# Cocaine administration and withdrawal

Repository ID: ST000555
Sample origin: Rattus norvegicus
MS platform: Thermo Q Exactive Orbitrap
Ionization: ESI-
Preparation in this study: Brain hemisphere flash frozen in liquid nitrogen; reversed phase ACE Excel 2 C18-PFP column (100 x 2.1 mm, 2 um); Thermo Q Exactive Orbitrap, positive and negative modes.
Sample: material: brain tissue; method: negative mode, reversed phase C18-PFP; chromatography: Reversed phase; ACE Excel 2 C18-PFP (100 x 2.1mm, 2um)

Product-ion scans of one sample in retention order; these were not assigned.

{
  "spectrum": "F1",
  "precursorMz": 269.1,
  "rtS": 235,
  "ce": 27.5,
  "mz_values": [225.1],
  "intensity_values": [100]
}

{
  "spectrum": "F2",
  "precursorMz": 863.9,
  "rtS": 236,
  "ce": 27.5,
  "mz_values": [773.9, 780.1, 799.4, 803.5, 809.5, 819.3, 831.9, 837.7, 838.5, 841.8, 842.8, 843.5, 844.1, 847.9, 849.1, 851.7, 853.5, 854.4],
  "intensity_values": [5, 4, 7, 8, 14, 10, 5, 20, 8, 32, 11, 6, 19, 100, 4, 9, 34, 13]
}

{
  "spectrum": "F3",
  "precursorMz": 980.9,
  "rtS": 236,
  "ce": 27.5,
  "mz_values": [721.6, 722.4, 742.3, 750.1, 757.0, 757.6, 775.9, 776.7, 784.8, 785.7, 786.7, 834.2, 843.2, 880.5, 881.4, 903.3, 949.6, 962.8],
  "intensity_values": [32, 8, 9, 19, 50, 51, 7, 7, 21, 100, 22, 9, 16, 11, 13, 6, 8, 16]
}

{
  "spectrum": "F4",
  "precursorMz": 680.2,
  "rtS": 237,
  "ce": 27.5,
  "mz_values": [423.6, 661.5, 662.2, 664.9, 669.3],
  "intensity_values": [2, 6, 4, 3, 100]
}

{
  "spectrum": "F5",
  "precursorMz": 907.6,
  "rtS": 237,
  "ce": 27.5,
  "mz_values": [349.2, 790.5, 871.2, 876.5, 880.5, 881.9, 882.6, 883.3, 884.8, 885.8, 886.8, 887.7, 891.3, 892.5, 893.3, 894.9, 895.7, 897.1],
  "intensity_values": [6, 5, 4, 13, 7, 6, 22, 9, 8, 15, 20, 8, 86, 42, 10, 8, 6, 100]
}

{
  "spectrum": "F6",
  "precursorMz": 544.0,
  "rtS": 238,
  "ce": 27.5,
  "mz_values": [272.1, 481.3, 499.3, 516.5, 522.3, 523.3, 525.3, 526.1, 529.2, 530.0, 531.0, 532.0, 532.6, 534.2, 534.9],
  "intensity_values": [3, 3, 3, 3, 3, 30, 9, 4, 100, 2, 8, 99, 9, 21, 7]
}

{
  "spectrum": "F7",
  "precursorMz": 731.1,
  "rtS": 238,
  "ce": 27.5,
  "mz_values": [349.3, 524.2, 545.6, 567.5, 569.5, 659.3, 665.4, 668.3, 669.2, 675.5, 681.1, 686.3, 687.3, 713.4, 714.9, 715.6, 719.7, 722.2],
  "intensity_values": [9, 11, 5, 5, 5, 6, 5, 40, 6, 100, 7, 9, 8, 5, 8, 15, 6, 6]
}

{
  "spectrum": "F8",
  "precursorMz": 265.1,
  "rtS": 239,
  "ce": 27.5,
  "mz_values": [92.9, 109.0, 110.1, 171.0, 178.0, 179.0, 193.1, 194.0, 207.1, 218.1, 220.1, 221.0, 222.1, 235.7, 244.1, 246.1, 247.0, 265.3],
  "intensity_values": [7, 100, 9, 9, 8, 7, 4, 4, 5, 8, 4, 15, 5, 4, 9, 32, 13, 5]
}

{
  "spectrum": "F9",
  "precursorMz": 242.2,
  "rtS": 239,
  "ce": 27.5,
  "mz_values": [181.1, 182.2, 197.1, 212.8, 225.1, 226.1],
  "intensity_values": [68, 9, 3, 2, 100, 13]
}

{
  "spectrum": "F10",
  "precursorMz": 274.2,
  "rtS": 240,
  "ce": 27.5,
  "mz_values": [200.1, 230.1, 231.2],
  "intensity_values": [10, 100, 19]
}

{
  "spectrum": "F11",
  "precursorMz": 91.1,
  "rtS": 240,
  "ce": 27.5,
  "mz_values": [59.0, 70.9, 89.0, 90.9],
  "intensity_values": [4, 7, 5, 100]
}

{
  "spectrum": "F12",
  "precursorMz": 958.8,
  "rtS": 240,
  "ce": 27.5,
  "mz_values": [732.3, 762.3, 906.8, 912.8, 913.5, 914.6, 921.7, 922.7, 927.6, 928.6, 934.9, 936.3, 937.2, 938.0, 939.9, 943.6, 944.6, 945.2],
  "intensity_values": [7, 3, 11, 18, 11, 4, 66, 17, 32, 12, 14, 64, 73, 9, 4, 100, 17, 6]
}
